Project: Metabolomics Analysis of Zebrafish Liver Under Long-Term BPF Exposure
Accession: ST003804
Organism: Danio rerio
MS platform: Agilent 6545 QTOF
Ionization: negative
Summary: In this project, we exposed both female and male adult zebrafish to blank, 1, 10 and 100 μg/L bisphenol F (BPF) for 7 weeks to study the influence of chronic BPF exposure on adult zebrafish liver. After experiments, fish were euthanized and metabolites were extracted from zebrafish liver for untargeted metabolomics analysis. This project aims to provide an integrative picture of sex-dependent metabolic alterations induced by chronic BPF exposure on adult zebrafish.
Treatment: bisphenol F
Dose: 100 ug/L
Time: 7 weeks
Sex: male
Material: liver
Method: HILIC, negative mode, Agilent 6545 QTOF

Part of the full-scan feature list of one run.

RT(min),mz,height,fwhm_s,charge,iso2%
1.70,866.5,6.1e2,13,1,-
1.70,762.5,3.4e2,9,-,-
1.70,265.1,3.1e2,8,-,-
1.70,227.1,3.0e2,10,-,-
1.70,117.0,2.8e2,5,-,-
1.72,139.0,3.3e2,9,-,-
1.72,276.9,2.8e2,5,-,-
1.73,116.9,3.7e3,15,1,-
1.73,250.0,1.6e3,29,-,-
1.73,258.9,1.0e3,13,-,-
1.73,101.0,1.0e3,10,-,-
1.73,339.2,7.3e2,19,-,-
1.73,531.3,3.5e2,5,-,-
1.73,820.6,3.4e2,7,-,-
1.75,114.9,4.5e3,12,-,-
1.75,183.0,1.6e3,15,-,-
1.75,199.0,7.9e2,12,-,-
1.75,381.2,3.2e2,7,-,-
1.77,166.1,9.3e3,13,-,-
1.77,297.2,8.2e2,18,-,-
1.77,228.0,6.0e2,6,-,-
1.77,205.9,2.7e2,10,-,-
1.78,256.1,5.8e2,14,-,-
1.78,966.0,3.7e2,132,-,-
1.78,326.2,3.2e2,13,-,-
1.78,257.9,2.7e2,8,-,-
1.80,249.0,1.5e5,19,-,-
1.80,113.0,2.3e3,13,-,-
1.80,237.1,2.0e3,7,1,-
1.80,311.2,1.8e3,14,-,-
1.80,97.0,8.0e2,14,-,-
1.80,168.0,5.3e2,10,-,-
1.80,101.1,5.2e2,8,-,-
1.80,69.0,3.4e2,7,-,-
1.80,203.9,3.0e2,9,-,-
1.80,99.0,2.8e2,8,-,-
1.81,333.1,7.5e2,4,-,-
1.81,167.1,6.7e2,12,-,-
1.81,173.0,4.1e2,8,-,-
1.83,556.3,1.7e4,4,-,-
1.83,514.3,4.9e3,3,-,-
1.83,599.3,3.1e3,3,-,-
1.83,150.0,4.5e2,46,-,-
1.85,134.0,5.8e3,4,-,-
1.85,121.0,3.9e3,4,-,-
1.85,101.1,1.7e3,3,-,-
1.85,117.0,1.0e3,4,-,-
1.85,115.1,7.2e2,24,-,-
1.86,91.0,1.4e4,107,1,-
1.86,165.0,8.8e2,5,-,-
1.86,81.0,6.9e2,6,-,-
1.86,89.0,4.0e2,4,-,-
1.91,127.0,3.1e2,4,-,-
1.93,145.0,2.0e3,7,-,-
1.93,87.0,1.0e3,14,-,-
1.93,234.1,9.7e2,7,-,-
1.93,89.0,3.7e2,5,-,-
1.95,143.0,3.5e2,28,-,-
1.98,123.9,3.0e2,19,-,-
2.01,85.0,4.2e2,25,-,-
2.01,284.3,3.6e2,89,-,-
2.03,111.0,1.2e3,9,-,-
2.03,485.1,3.0e2,9,-,-
2.05,83.0,2.1e3,11,-,-
2.05,85.0,8.7e2,9,-,-
2.05,157.1,5.9e2,23,-,-
2.05,256.2,3.6e2,7,-,-
2.05,195.9,2.9e2,11,-,-
2.05,129.1,2.9e2,5,-,-
2.08,75.0,7.7e2,113,-,-
2.13,103.0,7.3e2,14,-,-
2.13,256.2,3.5e2,10,-,-
2.15,87.0,5.5e2,50,-,-
2.16,115.1,5.6e2,9,-,-
2.20,73.0,3.1e2,6,-,-
2.23,232.9,3.8e2,16,-,-
2.25,208.9,6.2e2,31,-,-
2.26,171.1,3.3e2,13,-,-
2.28,143.1,5.7e2,32,-,-
2.28,115.1,4.9e2,7,-,-
2.28,154.9,4.4e2,25,-,-
2.31,157.1,5.1e2,9,-,-
2.33,89.0,2.8e2,8,-,-
2.36,560.9,2.7e2,13,-,-
2.40,157.1,5.8e2,18,-,-
2.40,143.1,5.0e2,7,-,-
2.41,405.1,4.4e2,11,-,-
2.44,115.1,6.1e2,23,-,-
2.44,273.1,3.2e2,5,-,-
2.48,104.0,1.9e3,29,-,-
2.48,236.0,9.8e2,13,-,-
2.48,256.2,3.1e2,8,-,-
2.51,256.2,4.0e2,6,-,-
2.56,123.9,2.9e2,9,-,-
2.63,221.0,1.4e3,15,-,-
2.63,117.0,1.2e3,14,-,-
2.63,129.0,3.0e2,7,-,-
2.64,395.0,4.0e2,10,-,-
2.66,143.1,5.8e2,12,-,-
2.66,560.9,2.9e2,10,-,-
